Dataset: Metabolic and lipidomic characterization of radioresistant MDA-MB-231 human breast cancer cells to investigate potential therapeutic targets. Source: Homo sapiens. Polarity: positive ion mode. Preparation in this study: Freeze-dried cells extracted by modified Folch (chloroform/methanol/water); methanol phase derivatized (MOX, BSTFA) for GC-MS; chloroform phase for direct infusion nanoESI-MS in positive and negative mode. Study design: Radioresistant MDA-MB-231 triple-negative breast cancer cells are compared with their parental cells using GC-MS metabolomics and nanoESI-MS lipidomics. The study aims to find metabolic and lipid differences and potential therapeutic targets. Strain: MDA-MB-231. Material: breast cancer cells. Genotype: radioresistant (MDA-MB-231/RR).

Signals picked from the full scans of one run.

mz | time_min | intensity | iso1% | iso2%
818.8 | 1.38 | 6.4e4 | - | -
788.5 | 1.38 | 6.9e4 | - | -
609.1 | 1.38 | 5.2e4 | - | -
800.3 | 1.38 | 6.4e4 | - | -
800.8 | 1.39 | 8.8e4 | - | -
1010.9 | 1.39 | 1.3e5 | - | -
760.5 | 1.39 | 9.8e4 | - | -
788.2 | 1.39 | 7.6e4 | - | -
818.2 | 1.39 | 4.6e4 | - | -
720.3 | 1.40 | 4.4e4 | 67 | -
803.3 | 1.40 | 1.0e5 | - | -
760.7 | 1.40 | 8.5e4 | - | -
785.9 | 1.40 | 4.4e4 | - | -
805.0 | 1.40 | 4.5e4 | - | -
800.5 | 1.40 | 6.9e4 | - | -
761.8 | 1.40 | 4.5e4 | - | -
1012.7 | 1.41 | 7.8e4 | - | -
820.2 | 1.41 | 4.5e4 | - | -
585.1 | 1.41 | 5.7e4 | - | -
787.9 | 1.42 | 6.4e4 | - | -
1012.3 | 1.42 | 1.0e5 | 59 | -
819.4 | 1.42 | 6.3e4 | - | -
758.7 | 1.42 | 4.4e4 | - | -
761.4 | 1.42 | 5.8e4 | - | -
507.7 | 1.42 | 5.0e4 | - | -
803.1 | 1.42 | 1.2e5 | - | -
578.4 | 1.42 | 4.8e4 | - | -
610.9 | 1.43 | 5.4e4 | - | -
787.0 | 1.43 | 1.3e5 | - | -
818.3 | 1.43 | 5.5e4 | - | -
786.8 | 1.43 | 1.3e5 | 49 | -
1011.6 | 1.43 | 1.2e5 | - | -
760.1 | 1.43 | 5.8e4 | - | -
802.4 | 1.44 | 7.6e4 | - | -
507.6 | 1.44 | 5.5e4 | - | -
800.0 | 1.44 | 4.7e4 | - | -
1012.0 | 1.44 | 1.2e5 | - | -
732.5 | 1.44 | 5.4e4 | - | -
578.9 | 1.44 | 5.1e4 | 44 | -
786.0 | 1.44 | 5.5e4 | - | -
1012.3 | 1.44 | 9.8e4 | - | -
801.2 | 1.44 | 8.4e4 | - | -
800.1 | 1.45 | 4.6e4 | - | -
818.5 | 1.45 | 4.9e4 | - | -
760.5 | 1.45 | 9.8e4 | - | -
801.1 | 1.45 | 8.4e4 | - | -
819.2 | 1.45 | 7.7e4 | - | -
804.7 | 1.45 | 5.0e4 | - | -
1010.5 | 1.45 | 6.4e4 | - | -
818.6 | 1.45 | 6.6e4 | - | -
594.7 | 1.46 | 5.6e4 | - | -
720.4 | 1.46 | 4.7e4 | 37 | -
506.6 | 1.46 | 1.4e5 | - | -
1011.3 | 1.47 | 1.4e5 | - | -
761.7 | 1.47 | 5.2e4 | - | -
611.1 | 1.47 | 5.1e4 | - | -
761.2 | 1.47 | 4.6e4 | - | -
758.7 | 1.47 | 4.4e4 | - | -
610.3 | 1.47 | 5.1e4 | - | -
609.0 | 1.47 | 4.3e4 | - | -
802.7 | 1.47 | 1.0e5 | - | -
585.1 | 1.48 | 6.3e4 | - | -
507.6 | 1.48 | 5.5e4 | - | -
720.4 | 1.48 | 4.9e4 | - | -
820.0 | 1.48 | 4.8e4 | - | -
1011.6 | 1.48 | 1.2e5 | - | -
819.1 | 1.49 | 8.2e4 | - | -
1013.4 | 1.49 | 6.3e4 | - | -
1098.7 | 1.50 | 4.6e4 | - | -
818.7 | 1.50 | 7.0e4 | - | -
759.9 | 1.50 | 5.0e4 | - | -
1012.0 | 1.51 | 9.7e4 | - | -
609.1 | 1.51 | 4.5e4 | - | -
819.8 | 1.51 | 4.5e4 | 59 | -
800.1 | 1.51 | 6.2e4 | - | -
760.5 | 1.51 | 9.7e4 | - | -
787.8 | 1.51 | 9.6e4 | - | -
610.8 | 1.51 | 5.5e4 | - | -
786.2 | 1.52 | 7.3e4 | - | -
1012.9 | 1.52 | 7.0e4 | - | -
595.0 | 1.52 | 5.8e4 | - | -
802.8 | 1.52 | 1.1e5 | 80 | -
732.6 | 1.52 | 5.4e4 | - | -
786.5 | 1.53 | 1.2e5 | - | -
761.5 | 1.53 | 6.1e4 | - | -
592.6 | 1.53 | 4.3e4 | - | -
592.8 | 1.53 | 4.6e4 | - | -
800.6 | 1.54 | 9.1e4 | 82 | -
507.6 | 1.54 | 4.5e4 | - | -
818.9 | 1.54 | 6.1e4 | - | -
787.6 | 1.55 | 9.1e4 | - | -
611.1 | 1.56 | 5.2e4 | - | -
801.0 | 1.56 | 8.9e4 | - | -
1013.4 | 1.56 | 6.2e4 | - | -
786.1 | 1.56 | 5.2e4 | - | -
1011.4 | 1.57 | 1.4e5 | - | -
818.6 | 1.57 | 6.9e4 | - | -
804.3 | 1.57 | 6.0e4 | - | -
585.3 | 1.57 | 5.5e4 | - | -
1010.9 | 1.57 | 8.7e4 | - | -
786.9 | 1.57 | 1.3e5 | - | -
732.5 | 1.57 | 4.9e4 | - | -
1012.3 | 1.58 | 1.1e5 | - | -
802.4 | 1.58 | 8.5e4 | - | -
758.6 | 1.58 | 4.4e4 | - | -
611.1 | 1.58 | 5.5e4 | - | -
761.6 | 1.58 | 5.0e4 | - | -
506.6 | 1.59 | 1.4e5 | - | -
1013.9 | 1.59 | 4.4e4 | 38 | -
786.1 | 1.59 | 4.6e4 | - | -
576.7 | 1.59 | 4.3e4 | - | -
594.9 | 1.59 | 5.6e4 | - | -
788.9 | 1.59 | 4.9e4 | - | -
760.7 | 1.60 | 8.5e4 | - | -
788.2 | 1.60 | 8.0e4 | - | -
507.6 | 1.60 | 4.8e4 | - | -
788.3 | 1.60 | 6.6e4 | - | -
1012.3 | 1.60 | 1.2e5 | - | -
802.8 | 1.60 | 1.2e5 | - | -
761.3 | 1.60 | 5.6e4 | - | -
819.0 | 1.61 | 7.2e4 | - | -
585.1 | 1.61 | 6.1e4 | 56 | -
594.5 | 1.61 | 5.4e4 | - | -
611.3 | 1.61 | 4.9e4 | - | -
760.5 | 1.61 | 1.0e5 | - | -
732.5 | 1.61 | 6.4e4 | - | -
800.7 | 1.61 | 9.0e4 | 76 | -
563.2 | 1.61 | 4.4e4 | - | -
1010.9 | 1.62 | 1.1e5 | - | -
610.5 | 1.62 | 5.1e4 | - | -
578.5 | 1.62 | 4.8e4 | - | -
1009.3 | 1.62 | 4.6e4 | - | -
592.8 | 1.62 | 4.6e4 | - | -
786.8 | 1.62 | 1.2e5 | - | -
760.0 | 1.63 | 4.5e4 | - | -
818.2 | 1.63 | 4.4e4 | - | -
578.6 | 1.63 | 4.5e4 | - | -
1013.6 | 1.64 | 4.7e4 | - | -
1011.3 | 1.64 | 1.4e5 | - | -
507.6 | 1.64 | 5.0e4 | - | -
1010.9 | 1.64 | 9.8e4 | - | -
579.0 | 1.64 | 4.6e4 | - | -
720.4 | 1.65 | 4.5e4 | 49 | -
1013.4 | 1.65 | 6.2e4 | - | -
800.4 | 1.65 | 6.5e4 | - | -
610.6 | 1.65 | 5.7e4 | - | -
819.5 | 1.65 | 4.8e4 | - | -
761.2 | 1.66 | 6.6e4 | - | -
820.3 | 1.66 | 4.9e4 | - | -
804.1 | 1.66 | 7.1e4 | - | -
1011.5 | 1.67 | 1.6e5 | 62 | -
610.2 | 1.67 | 4.4e4 | - | -
609.1 | 1.67 | 5.0e4 | - | -
592.9 | 1.67 | 4.7e4 | - | -
585.1 | 1.67 | 6.0e4 | - | -
507.6 | 1.67 | 5.2e4 | - | -
786.4 | 1.67 | 1.0e5 | - | -
801.2 | 1.67 | 9.8e4 | - | -
818.7 | 1.67 | 6.2e4 | - | -
609.2 | 1.68 | 5.2e4 | - | -
594.8 | 1.68 | 6.0e4 | - | -
594.4 | 1.68 | 4.9e4 | - | -
760.6 | 1.68 | 9.3e4 | - | -
1010.4 | 1.68 | 5.4e4 | - | -
804.4 | 1.69 | 6.6e4 | - | -
584.8 | 1.69 | 4.6e4 | - | -
732.5 | 1.69 | 4.5e4 | - | -
788.6 | 1.69 | 6.5e4 | - | -
1011.2 | 1.70 | 1.5e5 | - | -
786.7 | 1.70 | 1.2e5 | - | -
787.1 | 1.70 | 1.1e5 | - | -
578.8 | 1.70 | 4.6e4 | - | -
789.2 | 1.70 | 4.7e4 | - | -
800.4 | 1.70 | 7.0e4 | - | -
594.9 | 1.70 | 5.2e4 | - | -
563.2 | 1.70 | 5.2e4 | 33 | -
803.7 | 1.71 | 8.7e4 | - | -
1011.1 | 1.71 | 1.2e5 | - | -
759.8 | 1.71 | 4.3e4 | - | -
786.9 | 1.71 | 1.4e5 | - | -
802.9 | 1.71 | 1.1e5 | - | -
608.8 | 1.71 | 4.5e4 | - | -
610.5 | 1.72 | 5.8e4 | - | -
507.6 | 1.72 | 5.3e4 | - | -
818.6 | 1.72 | 5.5e4 | - | -
802.3 | 1.72 | 7.4e4 | - | -
609.1 | 1.72 | 4.7e4 | - | -
819.3 | 1.72 | 6.7e4 | - | -
761.0 | 1.73 | 7.5e4 | - | -
1012.0 | 1.73 | 1.1e5 | - | -
786.5 | 1.73 | 9.5e4 | - | -
800.4 | 1.73 | 6.9e4 | - | -
608.7 | 1.73 | 4.6e4 | - | -
1010.6 | 1.73 | 6.3e4 | - | -
585.1 | 1.74 | 5.7e4 | 61 | 30
592.8 | 1.74 | 5.1e4 | - | -
786.1 | 1.74 | 5.9e4 | - | -
760.6 | 1.74 | 9.8e4 | - | -
610.6 | 1.74 | 4.8e4 | - | -
761.9 | 1.74 | 4.5e4 | - | -
